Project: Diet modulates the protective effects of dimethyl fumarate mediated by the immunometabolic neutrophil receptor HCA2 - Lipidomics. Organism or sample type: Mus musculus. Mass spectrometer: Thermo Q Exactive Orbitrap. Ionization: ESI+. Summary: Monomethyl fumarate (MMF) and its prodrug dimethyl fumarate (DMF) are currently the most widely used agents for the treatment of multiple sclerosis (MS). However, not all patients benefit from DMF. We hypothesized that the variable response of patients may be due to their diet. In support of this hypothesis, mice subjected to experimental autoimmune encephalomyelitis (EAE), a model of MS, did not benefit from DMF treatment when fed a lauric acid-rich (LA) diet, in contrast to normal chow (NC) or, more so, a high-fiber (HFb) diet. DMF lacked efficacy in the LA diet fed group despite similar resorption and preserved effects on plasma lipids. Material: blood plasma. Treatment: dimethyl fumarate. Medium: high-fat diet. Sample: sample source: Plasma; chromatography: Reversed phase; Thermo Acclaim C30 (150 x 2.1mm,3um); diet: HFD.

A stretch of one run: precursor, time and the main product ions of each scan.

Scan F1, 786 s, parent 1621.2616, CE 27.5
m/z (Th)           relative abundance
146.982            22
605.556            8
627.533            25
650.587            100
751.526            17
774.580            60
810.601            17
833.654            22

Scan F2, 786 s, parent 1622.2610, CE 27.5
m/z (Th)           relative abundance
146.982            35
184.074            31
198.089            7
605.552            12
606.560            6
627.535            30
628.534            15
650.587            100
651.590            70
751.525            18
752.531            15
774.580            60
775.583            47
810.599            17
811.603            13
833.654            21
834.656            17

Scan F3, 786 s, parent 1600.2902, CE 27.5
m/z (Th)           relative abundance
146.982            23
184.074            100
185.078            6
605.550            5
606.557            7
627.535            17
628.538            16
629.542            8
751.524            8
752.531            12
753.537            6
810.604            9
811.604            11
812.609            7

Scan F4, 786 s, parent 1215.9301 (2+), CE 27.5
m/z (Th)           relative abundance
500.108            4
605.555            25
627.535            68
628.534            24
650.587            100
651.592            35
751.527            51
752.527            20
753.531            5
774.580            68
775.586            25
810.601            69
811.604            24
833.655            48
834.660            10
1452.018           5
1673.216           4
2116.446           5

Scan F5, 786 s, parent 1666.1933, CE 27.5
m/z (Th)           relative abundance
141.139            6
146.982            51
218.147            10
256.954            9
281.759            9
319.553            9
394.321            11
605.554            33
627.535            100
650.585            13
751.529            71
774.586            15
810.603            79

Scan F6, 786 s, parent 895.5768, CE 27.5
m/z (Th)           relative abundance
69.959             7
86.097             29
91.950             76
146.982            100
245.745            9
347.095            9
428.076            10
534.956            11
605.552            12
627.535            82
751.525            25
781.250            9
810.596            41

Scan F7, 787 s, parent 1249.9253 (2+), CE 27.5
m/z (Th)           relative abundance
198.088            6
204.120            6
237.594            7
265.404            6
270.337            6
277.974            6
583.735            8
605.556            20
627.535            62
628.539            17
650.586            100
651.594            25
751.528            58
752.534            13
774.580            82
775.584            20
779.422            11
810.604            93
811.608            27
833.654            49
834.664            17
1705.326           12

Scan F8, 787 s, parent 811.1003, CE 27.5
m/z (Th)           relative abundance
86.097             22
146.982            62
184.074            100
605.550            10
627.534            21
751.529            4

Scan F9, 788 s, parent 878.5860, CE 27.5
m/z (Th)           relative abundance
86.097             34
146.982            100
467.252            4
605.552            29
627.534            71
751.528            37
810.600            29

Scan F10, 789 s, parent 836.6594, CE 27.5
m/z (Th)           relative abundance
86.097             16
91.949             7
146.982            35
184.074            100
631.567            6
653.538            15
777.564            5

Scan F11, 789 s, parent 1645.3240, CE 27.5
m/z (Th)           relative abundance
127.499            6
144.601            7
146.982            27
157.410            7
181.319            7
202.874            8
218.558            8
373.151            10
453.420            12
506.031            9
583.123            11
627.542            22
650.585            100
651.594            56
774.580            54
775.589            37
810.615            15
833.666            26
1497.733           16
1537.681           12

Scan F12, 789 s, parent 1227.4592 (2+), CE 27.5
m/z (Th)           relative abundance
203.830            9
240.436            9
428.698            11
617.043            13
627.534            27
650.588            100
651.591            47
751.534            17
774.580            79
775.589            22
810.605            44
811.611            13
833.654            32
834.658            17
978.783            12
1852.312           14

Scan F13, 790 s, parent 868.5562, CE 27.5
m/z (Th)           relative abundance
86.097             36
91.951             44
146.982            100
184.075            32
243.911            11
468.464            12
605.549            32
624.992            15
627.537            69
629.263            11
750.331            12
751.520            36
810.603            27

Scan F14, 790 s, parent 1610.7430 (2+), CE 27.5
m/z (Th)           relative abundance
248.558            25
253.374            23
259.124            23
342.917            27
360.564            28
449.875            30
458.004            30
627.542            50
650.590            66
651.593            43
751.526            67
774.584            66
810.607            100
811.610            68
833.651            40
1298.521           38
1712.535           48
1950.446           44
2674.923           43

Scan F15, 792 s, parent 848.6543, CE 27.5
m/z (Th)           relative abundance
86.097             8
91.953             6
146.982            8
184.074            100
665.546            5

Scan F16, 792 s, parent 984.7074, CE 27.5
m/z (Th)           relative abundance
91.054             6
91.948             25
91.955             19
96.105             6
219.175            33
230.073            8
239.238            8
625.521            100

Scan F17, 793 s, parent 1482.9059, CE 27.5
m/z (Th)           relative abundance
126.055            25
138.056            19
144.066            12
146.982            15
168.066            13
186.077            55
204.087            100
230.132            11
262.254            57
290.088            17
342.066            10
627.526            10
630.621            10
739.225            10
744.358            10
872.491            10

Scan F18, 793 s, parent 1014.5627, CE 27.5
m/z (Th)           relative abundance
86.097             32
91.948             34
91.954             36
138.850            17
146.982            100
165.940            16
375.695            17
390.674            17
627.531            91
685.453            18
732.741            16
751.520            62
810.602            96

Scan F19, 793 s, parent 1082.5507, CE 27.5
m/z (Th)           relative abundance
86.097             45
91.949             61
91.955             36
95.091             21
146.982            71
197.109            20
227.841            19
627.530            100
751.525            55
810.597            74

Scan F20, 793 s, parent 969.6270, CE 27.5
m/z (Th)           relative abundance
86.097             20
91.954             33
146.983            18
365.345            10
585.315            12
650.590            100
774.578            40
799.909            13
833.659            16
880.946            11

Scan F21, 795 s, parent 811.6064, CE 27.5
m/z (Th)           relative abundance
86.097             6
146.982            8
184.074            100

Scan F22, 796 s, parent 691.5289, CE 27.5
m/z (Th)           relative abundance
57.006             4
73.955             4
91.952             35
96.056             5
339.290            6
346.310            6
353.245            8
391.412            5
542.949            5
691.529            100

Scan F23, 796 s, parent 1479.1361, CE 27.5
m/z (Th)           relative abundance
146.982            100
284.188            22
605.553            36
627.535            57
635.388            24
650.585            37
751.523            32
810.599            45
1171.771           27

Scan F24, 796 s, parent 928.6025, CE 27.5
m/z (Th)           relative abundance
86.097             34
91.952             61
100.941            8
120.028            8
146.982            55
258.752            7
323.194            8
481.311            8
677.550            100
716.359            10
801.540            43
860.615            16

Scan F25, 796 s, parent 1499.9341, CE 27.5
m/z (Th)           relative abundance
126.055            20
139.997            11
146.982            14
175.189            10
186.077            48
192.928            12
204.087            100
262.253            58
523.275            12
651.557            13
1102.739           16
1488.348           14

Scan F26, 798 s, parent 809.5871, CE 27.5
m/z (Th)           relative abundance
86.097             46
87.100             10
91.951             13
146.982            79
147.986            5
184.074            81
185.078            11
604.538            9
624.571            8
625.575            27
626.583            100
749.560            6
750.574            36

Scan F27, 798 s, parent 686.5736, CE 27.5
m/z (Th)           relative abundance
63.253             18
73.383             22
88.222             17
91.951             100
104.812            19
187.291            22
339.293            31
551.626            23

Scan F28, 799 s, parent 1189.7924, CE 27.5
m/z (Th)           relative abundance
91.947             14
91.954             47
170.095            8
196.855            8
267.707            9
415.037            8
553.423            9
986.715            15
1189.800           100

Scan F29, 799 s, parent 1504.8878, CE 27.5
m/z (Th)           relative abundance
133.089            8
146.983            10
588.066            9
676.459            9
699.263            8
1197.803           100

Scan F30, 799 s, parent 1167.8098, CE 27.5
m/z (Th)           relative abundance
91.947             28
91.953             100
103.861            16
126.056            27
138.055            18
143.923            14
144.066            20
155.932            15
186.077            36
204.087            52
229.794            15
300.291            23
434.507            18
622.612            59
624.558            17
930.324            17

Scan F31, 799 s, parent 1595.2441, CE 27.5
m/z (Th)           relative abundance
130.307            22
143.776            22
146.982            49
155.951            24
159.120            33
184.074            86
197.434            28
203.988            28
219.512            30
400.838            39
406.711            39
530.329            46
605.729            37
624.572            100
626.574            42
748.560            70
896.855            49
915.957            50
1292.472           44

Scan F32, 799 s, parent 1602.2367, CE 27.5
m/z (Th)           relative abundance
146.982            7
184.074            100
190.801            7
191.450            6
204.617            7
229.456            7
261.403            7
365.245            7
937.546            12
1437.485           12

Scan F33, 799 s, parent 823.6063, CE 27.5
m/z (Th)           relative abundance
86.097             4
184.074            100
185.078            12

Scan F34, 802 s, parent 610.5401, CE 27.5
m/z (Th)           relative abundance
91.952             4
147.875            1
282.246            1
292.171            1
299.259            1
346.336            2
368.317            1
610.542            100

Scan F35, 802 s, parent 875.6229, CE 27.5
m/z (Th)           relative abundance
86.097             22
91.950             9
146.982            18
184.074            8
624.571            100
748.564            52
807.640            17

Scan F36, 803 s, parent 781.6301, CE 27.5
m/z (Th)           relative abundance
86.097             9
91.954             6
146.983            8
184.074            100
185.077            14
598.560            4

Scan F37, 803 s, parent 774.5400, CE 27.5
m/z (Th)           relative abundance
86.097             6
91.952             16
167.980            18
184.074            100
185.078            14
185.992            8
186.078            5
267.949            4
389.147            5
412.411            6
774.541            53

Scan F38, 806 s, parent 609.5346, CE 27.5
m/z (Th)           relative abundance
91.952             10
225.019            2
302.359            3
609.536            100

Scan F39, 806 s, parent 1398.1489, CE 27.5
m/z (Th)           relative abundance
99.936             11
146.982            100
237.912            15
458.555            16
605.546            33
627.531            95
751.522            49
810.593            41

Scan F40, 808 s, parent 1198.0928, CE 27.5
m/z (Th)           relative abundance
610.542            100

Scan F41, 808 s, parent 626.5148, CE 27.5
m/z (Th)           relative abundance
60.045             14
91.948             31
91.954             47
197.079            17
224.065            17
262.253            100
277.110            16
280.265            20

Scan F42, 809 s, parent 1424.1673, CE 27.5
m/z (Th)           relative abundance
130.170            31
146.983            95
158.019            33
169.846            37
328.042            33
492.343            33
653.544            100
777.544            47
836.614            63
1293.330           40

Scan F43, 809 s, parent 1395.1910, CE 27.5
m/z (Th)           relative abundance
146.983            16
163.188            18
217.997            19
624.573            100
748.556            74
889.157            19
1164.916           22
1239.875           18

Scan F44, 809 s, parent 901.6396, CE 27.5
m/z (Th)           relative abundance
86.097             22
91.948             12
91.954             21
146.982            14
178.182            7
184.074            100
185.078            10
252.114            9
397.427            9
650.590            67
774.570            30

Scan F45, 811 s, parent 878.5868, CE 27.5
m/z (Th)           relative abundance
62.000             7
86.097             32
91.952             27
146.982            100
184.074            14
257.938            6
398.936            6
420.871            6
470.045            6
605.552            29
627.533            65
751.535            27
810.603            27

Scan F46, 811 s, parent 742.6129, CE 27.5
m/z (Th)           relative abundance
91.953             9
184.074            100

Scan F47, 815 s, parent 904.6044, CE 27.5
m/z (Th)           relative abundance
72.075             6
86.097             34
91.950             28
101.118            7
104.926            6
122.883            7
146.982            100
379.721            7
525.837            8
631.566            20
653.549            71
777.538            32
836.613            19

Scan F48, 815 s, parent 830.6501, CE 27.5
m/z (Th)           relative abundance
91.948             2
91.954             3
116.054            1
163.997            1
184.075            2
238.911            1
425.795            1
454.188            1
703.775            1
830.651            100

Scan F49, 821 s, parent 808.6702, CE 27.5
m/z (Th)           relative abundance
86.097             37
91.950             15
146.982            53
184.074            100
262.253            7
264.271            12
603.537            12
624.567            6
625.573            39
749.562            14

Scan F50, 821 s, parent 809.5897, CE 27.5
m/z (Th)           relative abundance
86.097             29
91.948             8
91.953             15
146.983            54
168.133            9
184.074            100
185.076            7
265.273            8
469.287            10
626.588            17

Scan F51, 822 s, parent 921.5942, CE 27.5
m/z (Th)           relative abundance
86.097             30
90.932             22
91.950             100
91.956             39
146.982            76
631.561            26
653.547            58
688.976            27
777.547            29
